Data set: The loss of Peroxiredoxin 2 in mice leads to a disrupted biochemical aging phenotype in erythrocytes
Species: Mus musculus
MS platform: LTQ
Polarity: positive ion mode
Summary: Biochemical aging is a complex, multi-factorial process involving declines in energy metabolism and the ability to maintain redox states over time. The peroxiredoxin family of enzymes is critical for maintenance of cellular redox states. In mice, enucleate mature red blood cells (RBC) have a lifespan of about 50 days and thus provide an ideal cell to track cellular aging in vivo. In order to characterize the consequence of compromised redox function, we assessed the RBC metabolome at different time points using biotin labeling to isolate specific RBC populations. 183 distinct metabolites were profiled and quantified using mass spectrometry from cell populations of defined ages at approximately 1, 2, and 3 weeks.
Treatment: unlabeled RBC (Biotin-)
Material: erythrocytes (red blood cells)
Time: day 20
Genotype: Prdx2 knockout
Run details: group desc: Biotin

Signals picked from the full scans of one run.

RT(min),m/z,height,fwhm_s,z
4.92,219.1,3.1e4,3,-
4.92,686.1,2.3e4,2,-
4.92,675.2,1.0e4,5,-
4.92,140.2,8.2e3,11,-
4.92,305.3,3.5e4,2,-
4.92,574.2,3.5e4,2,-
4.92,526.2,2.9e4,2,-
4.92,410.2,2.3e4,15,-
4.92,627.4,1.9e4,2,-
4.92,623.7,1.6e4,1,-
4.92,671.4,1.3e4,2,-
4.92,490.3,1.1e4,7,-
4.92,640.0,9.7e3,3,-
4.92,700.4,9.1e3,5,-
4.92,621.4,7.8e3,3,-
4.93,267.2,5.1e4,3,-
4.93,262.0,4.3e4,3,-
4.93,227.1,4.1e4,5,-
4.93,261.2,2.7e4,3,-
4.93,636.4,2.0e4,1,-
4.93,629.1,1.6e4,3,-
4.93,644.9,1.5e4,3,-
4.93,653.2,1.4e4,3,-
4.93,720.6,1.4e4,2,-
4.93,616.7,1.4e4,3,-
4.93,694.5,1.0e4,3,-
4.93,471.2,8.4e3,3,-
4.93,695.4,7.6e3,4,-
4.93,613.3,7.0e3,5,-
4.93,497.4,7.0e3,8,-
4.94,498.2,6.6e4,2,1
4.94,547.4,6.2e4,3,1
4.94,503.3,4.4e4,3,-
4.94,220.1,2.1e4,15,-
4.94,481.1,1.6e4,2,-
4.94,569.1,7.9e3,8,-
4.94,746.7,7.0e3,4,-
4.94,403.1,6.6e4,2,-
4.94,586.2,6.6e4,2,1
4.94,404.0,5.2e4,2,-
4.94,591.4,5.1e4,2,1
4.94,402.2,4.5e4,2,-
4.95,399.3,6.8e4,3,-
4.95,356.1,6.0e4,2,-
4.95,165.0,4.2e4,99,-
4.95,357.2,3.3e4,2,-
4.95,630.2,3.1e4,2,1
4.95,635.3,2.6e4,3,-
4.95,408.3,1.9e4,9,-
4.95,948.0,1.5e4,2,-
4.95,524.3,1.1e4,5,-
4.95,689.8,1.0e4,4,-
4.95,696.1,8.7e3,4,-
4.95,474.4,7.7e3,2,-
4.95,711.2,7.3e3,5,-
4.95,473.1,7.0e3,4,-
4.96,518.2,5.1e4,2,1
4.96,444.0,1.8e4,3,-
4.96,674.2,1.7e4,2,-
4.96,767.2,8.3e3,1,-
4.96,463.9,7.5e3,6,-
4.96,107.2,7.3e3,6,-
4.96,713.3,7.2e3,9,-
4.96,352.2,5.3e4,2,-
4.96,389.1,4.6e4,2,-
4.96,388.2,3.8e4,2,-
4.96,361.2,3.3e4,3,-
4.96,353.3,3.0e4,3,-
4.96,544.2,1.4e4,5,-
4.96,662.1,9.0e3,2,-
4.96,545.3,8.4e3,5,-
4.96,480.1,7.5e3,3,-
4.97,351.2,3.7e4,2,-
4.97,117.2,8.6e3,15,-
4.97,502.2,7.4e3,10,-
4.97,483.5,6.7e3,5,-
4.98,209.1,4.7e4,10,-
4.98,706.4,1.5e4,2,-
4.98,612.4,9.2e3,3,-
4.98,466.6,7.8e3,2,-
4.99,370.3,3.8e4,2,-
4.99,160.3,2.0e4,19,-
4.99,811.4,1.5e4,6,-
4.99,141.2,1.2e4,11,-
4.99,480.8,1.2e4,4,-
4.99,468.3,7.2e3,3,-
4.99,546.4,6.7e3,2,-
4.99,576.3,4.1e4,2,-
4.99,505.4,2.3e4,3,-
4.99,607.4,1.6e4,8,-
4.99,524.1,1.4e4,3,-
4.99,132.2,1.3e4,11,-
4.99,507.4,1.2e4,7,-
4.99,525.1,1.1e4,8,-
4.99,594.3,1.1e4,4,-
4.99,522.2,8.2e3,3,-
4.99,668.3,8.1e3,3,-
4.99,142.2,7.6e3,5,-
5.00,328.0,4.7e4,3,-
5.00,500.3,2.6e4,4,1
